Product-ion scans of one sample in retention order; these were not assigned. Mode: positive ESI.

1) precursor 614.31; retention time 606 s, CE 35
{"peaks": [[288.08,6],[305.65,10],[324.19,14],[341.25,9],[498.85,10],[500.20,18],[500.95,36],[567.89,100],[568.93,14],[570.31,4],[585.18,35],[586.29,21],[587.04,14],[595.98,25],[600.18,17],[601.20,12],[604.68,21],[614.49,7]]}

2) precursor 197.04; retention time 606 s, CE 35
{"peaks": [[104.95,51],[138.04,25],[140.96,27],[150.82,100],[152.88,23],[155.19,33],[155.84,93],[168.86,52],[171.14,21],[173.96,28],[176.17,91],[179.04,90],[181.43,43],[184.98,27],[187.79,46],[188.48,28],[190.67,40],[191.42,43]]}

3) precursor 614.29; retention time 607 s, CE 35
{"peaks": [[279.16,7],[307.17,7],[349.41,6],[439.23,11],[488.99,17],[499.67,6],[501.46,9],[513.84,6],[568.06,100],[568.95,6],[584.08,7],[584.82,15],[585.88,26],[586.65,23],[591.14,30],[593.21,21],[595.94,55],[605.19,12]]}

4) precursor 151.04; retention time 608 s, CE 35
{"peaks": [[109.82,100],[127.86,5]]}

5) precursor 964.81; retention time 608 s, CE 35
{"peaks": [[908.43,100],[955.87,37]]}

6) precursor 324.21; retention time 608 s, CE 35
{"peaks": [[212.11,4],[268.12,100]]}

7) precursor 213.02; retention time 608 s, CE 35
{"peaks": [[109.99,5],[148.84,36],[166.76,100],[168.65,18],[171.21,10],[171.99,19],[175.05,6],[177.20,9],[183.14,14],[184.89,15],[188.84,6],[189.72,13],[192.17,24],[194.94,91],[198.20,6],[200.92,10],[204.33,6],[205.01,10]]}

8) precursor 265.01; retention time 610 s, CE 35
{"peaks": [[218.98,2],[223.85,100],[241.79,20],[246.99,3],[255.44,5],[256.25,2]]}

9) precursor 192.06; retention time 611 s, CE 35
{"peaks": [[109.96,55],[118.97,12],[147.55,35],[149.78,28],[150.90,100],[156.39,87],[163.96,23],[168.26,12],[169.01,13],[170.87,15],[171.60,21],[173.86,39],[174.78,49],[176.76,23],[180.08,19],[182.89,100],[183.77,32],[185.68,33]]}

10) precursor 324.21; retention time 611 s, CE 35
{"peaks": [[212.07,3],[268.13,100]]}

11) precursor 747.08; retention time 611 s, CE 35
{"peaks": [[666.24,100],[701.24,45],[723.99,43],[728.87,56]]}

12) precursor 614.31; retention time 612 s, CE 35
{"peaks": [[333.44,22],[335.33,7],[349.32,14],[394.85,11],[459.04,11],[474.38,22],[567.88,35],[569.09,25],[585.78,53],[591.70,85],[594.89,46],[595.93,99],[596.76,28],[598.48,100],[601.91,68],[611.01,28]]}

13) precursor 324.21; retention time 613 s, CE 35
{"peaks": [[212.06,3],[268.14,100],[283.12,3]]}

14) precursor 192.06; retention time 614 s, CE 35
{"peaks": [[109.87,43],[145.91,14],[147.25,20],[149.70,25],[150.83,70],[156.24,100],[157.03,16],[162.67,23],[164.06,28],[168.75,14],[170.91,38],[171.52,20],[173.87,54],[174.80,46],[179.89,16],[182.86,82],[183.72,16],[185.41,14]]}

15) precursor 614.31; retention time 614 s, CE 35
{"peaks": [[306.12,20],[385.31,27],[427.89,16],[468.30,30],[483.23,40],[498.83,17],[499.54,27],[540.90,100],[549.06,24],[556.44,38],[568.26,32],[571.33,45],[577.73,35],[583.99,19],[585.87,21],[591.22,35],[596.69,28],[598.72,45]]}

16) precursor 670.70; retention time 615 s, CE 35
{"peaks": [[292.30,13],[314.95,16],[341.18,12],[347.05,17],[365.07,16],[524.11,5],[579.03,7],[601.04,13],[604.58,73],[630.42,24],[634.03,100],[639.47,29],[643.68,38],[647.30,41],[649.96,71],[652.80,77]]}

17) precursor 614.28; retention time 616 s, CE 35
{"peaks": [[355.25,15],[383.29,30],[399.95,60],[468.17,100],[483.31,33],[484.47,19],[500.28,51],[504.27,24],[515.07,23],[522.81,13],[525.55,15],[541.08,92],[551.11,17],[558.43,19],[568.25,37],[584.18,13],[588.93,19],[591.03,49]]}

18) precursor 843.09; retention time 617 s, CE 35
{"peaks": [[549.87,7],[638.53,15],[696.82,15],[729.52,5],[747.92,7],[754.22,5],[769.71,100],[779.10,6],[783.59,11],[785.50,9],[788.41,6],[794.70,6],[796.32,10],[800.94,10],[806.10,18],[811.27,19],[827.58,26],[828.85,7]]}

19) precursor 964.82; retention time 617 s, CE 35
{"peaks": [[637.43,65],[651.43,51],[672.26,23],[716.61,44],[740.34,20],[748.28,44],[785.14,32],[797.40,38],[800.63,74],[814.39,16],[854.17,13],[890.91,87],[891.94,100],[915.90,70],[947.07,17]]}

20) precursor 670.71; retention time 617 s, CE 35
{"peaks": [[449.25,9],[469.44,12],[483.46,12],[502.34,14],[507.33,10],[524.38,100],[533.21,14],[540.26,12],[555.39,11],[596.98,72],[598.02,40],[606.52,38],[625.46,12],[627.50,12],[647.92,49],[652.41,23],[653.04,12],[662.19,15]]}

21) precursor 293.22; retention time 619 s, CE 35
{"peaks": [[129.98,11],[146.96,100],[156.08,5],[173.15,15],[187.01,5],[203.16,5],[205.11,17],[229.17,4],[237.12,3],[246.99,8],[257.13,7],[258.15,9],[261.84,2],[269.88,2],[275.20,20],[276.12,27],[283.76,19],[284.87,4]]}

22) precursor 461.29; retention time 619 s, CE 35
{"peaks": [[315.27,100],[443.25,3]]}

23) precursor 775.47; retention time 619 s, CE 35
{"peaks": [[231.19,7],[256.26,7],[278.46,2],[385.13,4],[517.10,9],[628.97,100],[636.58,11],[667.96,16],[700.47,6],[702.31,17],[729.28,11],[738.32,12],[739.30,3],[751.87,8],[753.89,13],[757.89,14]]}

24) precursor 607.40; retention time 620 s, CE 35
{"peaks": [[315.23,8],[399.01,6],[461.10,100],[461.99,6],[475.14,6],[483.23,20],[486.78,21],[499.42,23],[512.38,5],[523.69,10],[525.30,14],[533.86,65],[540.75,10],[557.94,9],[583.95,24],[584.94,10],[589.34,22],[596.95,8]]}

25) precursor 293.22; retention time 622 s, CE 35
{"peaks": [[130.01,6],[147.03,100],[156.00,3],[173.14,5],[205.02,5],[246.95,5],[257.14,7],[265.30,2],[275.05,9],[276.12,10],[283.77,9],[284.77,6]]}

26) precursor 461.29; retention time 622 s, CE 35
{"peaks": [[315.17,100],[443.29,2]]}

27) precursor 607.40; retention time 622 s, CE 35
{"peaks": [[315.36,24],[461.22,100],[480.11,13],[486.83,9],[497.80,16],[534.04,33],[534.88,19],[543.12,12],[559.13,8],[561.09,9],[578.86,11],[584.28,11],[585.84,8],[589.42,31],[590.29,18],[592.67,12],[594.90,11],[598.93,10]]}

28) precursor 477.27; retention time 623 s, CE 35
{"peaks": [[331.18,100],[459.21,3]]}

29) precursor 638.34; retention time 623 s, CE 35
{"peaks": [[346.08,4],[492.11,100]]}

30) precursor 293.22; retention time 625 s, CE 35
{"peaks": [[130.06,5],[146.98,100],[173.16,7],[205.02,4],[246.96,5],[257.13,9],[258.29,4],[275.13,10],[276.18,10],[283.64,2]]}

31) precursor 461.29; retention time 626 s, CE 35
{"peaks": [[315.16,100],[443.09,5]]}

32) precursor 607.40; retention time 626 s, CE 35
{"peaks": [[277.16,4],[298.29,2],[315.14,33],[419.30,3],[445.40,3],[460.93,100],[462.07,4],[486.23,7],[491.48,9],[503.43,2],[532.45,8],[533.90,3],[553.98,5],[560.95,3],[571.21,13],[584.26,10],[589.66,3]]}

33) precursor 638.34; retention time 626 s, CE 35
{"peaks": [[346.12,3],[474.26,4],[492.08,100],[592.35,3],[620.36,2]]}

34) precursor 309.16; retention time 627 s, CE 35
{"peaks": [[146.91,4],[225.06,20],[273.14,30],[291.10,100]]}

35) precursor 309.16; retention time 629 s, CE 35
{"peaks": [[147.06,4],[225.10,20],[273.13,30],[291.11,100]]}

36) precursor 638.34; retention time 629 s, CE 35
{"peaks": [[345.96,3],[474.22,4],[492.09,100],[537.34,8],[554.22,11]]}

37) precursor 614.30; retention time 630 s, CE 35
{"peaks": [[282.44,3],[385.00,10],[422.28,4],[424.08,4],[428.21,5],[433.06,4],[468.22,39],[485.32,8],[495.17,8],[521.50,6],[530.15,4],[540.23,5],[540.83,9],[554.19,5],[568.14,100],[573.87,8],[578.16,7],[596.09,21]]}

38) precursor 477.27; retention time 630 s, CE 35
{"peaks": [[315.26,3],[331.15,100],[459.11,3]]}

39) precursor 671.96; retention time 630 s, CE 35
{"peaks": [[331.50,7],[362.88,14],[393.11,11],[396.95,5],[411.23,30],[472.80,8],[482.16,6],[486.03,9],[487.11,5],[525.17,100],[526.28,39],[534.70,7],[539.19,24],[567.12,19],[581.49,7],[589.38,10],[628.09,7],[653.67,8]]}

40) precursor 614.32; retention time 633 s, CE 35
{"peaks": [[411.25,2],[467.97,8],[538.38,2],[550.14,2],[568.12,100]]}

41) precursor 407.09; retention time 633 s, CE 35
{"peaks": [[222.97,100]]}

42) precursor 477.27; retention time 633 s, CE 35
{"peaks": [[315.14,4],[331.13,100],[391.08,2],[393.05,9],[459.30,2]]}

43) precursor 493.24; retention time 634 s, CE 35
{"peaks": [[275.03,3],[331.15,21],[346.16,4],[347.08,26],[407.03,27],[409.05,100],[447.19,2],[456.98,2],[475.25,3],[484.25,2]]}

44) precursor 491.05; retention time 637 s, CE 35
{"peaks": [[222.99,4],[407.01,100]]}

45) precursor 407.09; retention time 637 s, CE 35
{"peaks": [[222.97,100]]}

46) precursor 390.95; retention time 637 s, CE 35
{"peaks": [[206.96,18],[222.96,54],[306.88,100]]}

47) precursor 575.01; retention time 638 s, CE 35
{"peaks": [[223.02,5],[390.25,2],[391.07,14],[407.04,13],[490.85,100]]}

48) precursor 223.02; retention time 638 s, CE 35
{"peaks": [[120.82,3],[149.04,2],[152.20,11],[159.18,4],[161.75,2],[162.95,6],[177.02,6],[192.95,3],[193.63,3],[204.96,16],[205.57,2],[207.06,100],[209.04,10],[213.99,5]]}

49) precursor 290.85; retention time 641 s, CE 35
{"peaks": [[122.84,2],[206.75,100]]}

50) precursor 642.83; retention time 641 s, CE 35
{"peaks": [[307.00,2],[390.82,18],[474.78,18],[558.62,100]]}

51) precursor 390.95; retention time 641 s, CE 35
{"peaks": [[207.04,3],[222.98,33],[306.84,100]]}

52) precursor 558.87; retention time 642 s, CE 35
{"peaks": [[222.97,7],[306.97,17],[390.77,100],[474.67,65]]}

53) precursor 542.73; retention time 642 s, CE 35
{"peaks": [[290.79,13],[374.74,9],[390.87,3],[458.53,100]]}

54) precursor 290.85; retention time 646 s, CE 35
{"peaks": [[122.81,2],[206.75,100]]}

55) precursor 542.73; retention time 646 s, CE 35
{"peaks": [[290.69,13],[374.62,8],[458.50,100]]}

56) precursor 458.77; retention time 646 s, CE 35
{"peaks": [[206.79,15],[290.78,100],[374.67,27]]}

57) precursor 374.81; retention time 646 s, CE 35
{"peaks": [[223.00,11],[290.73,100]]}

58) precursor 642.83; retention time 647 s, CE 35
{"peaks": [[390.84,18],[474.76,18],[558.59,100]]}

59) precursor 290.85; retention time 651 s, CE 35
{"peaks": [[122.85,2],[206.78,100]]}

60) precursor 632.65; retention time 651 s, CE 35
{"peaks": [[380.69,8],[464.58,34],[548.49,100]]}

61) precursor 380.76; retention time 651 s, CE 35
{"peaks": [[212.71,3],[296.73,100]]}

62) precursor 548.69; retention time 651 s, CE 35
{"peaks": [[380.81,21],[464.60,100]]}

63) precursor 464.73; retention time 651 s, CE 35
{"peaks": [[380.73,100]]}

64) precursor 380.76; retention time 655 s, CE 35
{"peaks": [[212.87,2],[296.76,100]]}

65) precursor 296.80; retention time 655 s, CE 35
{"peaks": [[212.77,100]]}

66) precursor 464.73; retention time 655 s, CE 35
{"peaks": [[380.67,100]]}

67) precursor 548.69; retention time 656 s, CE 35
{"peaks": [[380.68,21],[464.60,100]]}

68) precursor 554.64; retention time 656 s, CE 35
{"peaks": [[470.61,100],[512.65,5]]}

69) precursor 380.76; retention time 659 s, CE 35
{"peaks": [[212.80,3],[296.84,100],[362.04,3]]}

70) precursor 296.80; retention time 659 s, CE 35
{"peaks": [[212.74,100]]}

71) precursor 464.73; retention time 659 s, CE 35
{"peaks": [[380.65,100]]}

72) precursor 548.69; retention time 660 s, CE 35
{"peaks": [[380.73,24],[464.58,100]]}

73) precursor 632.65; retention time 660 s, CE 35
{"peaks": [[380.80,8],[464.69,33],[548.49,100]]}

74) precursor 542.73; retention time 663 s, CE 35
{"peaks": [[290.71,10],[374.55,6],[458.58,100]]}

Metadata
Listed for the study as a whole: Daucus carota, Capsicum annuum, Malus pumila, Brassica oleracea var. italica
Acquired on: LTQ-FT (Thermo Fisher Scientific)
Sample: tissue: fruit; isolate: KDRI2022_SE62_KP009; organism: Capsicum annuum
Data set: LC-MS analysis of 15 vegetables and fruits
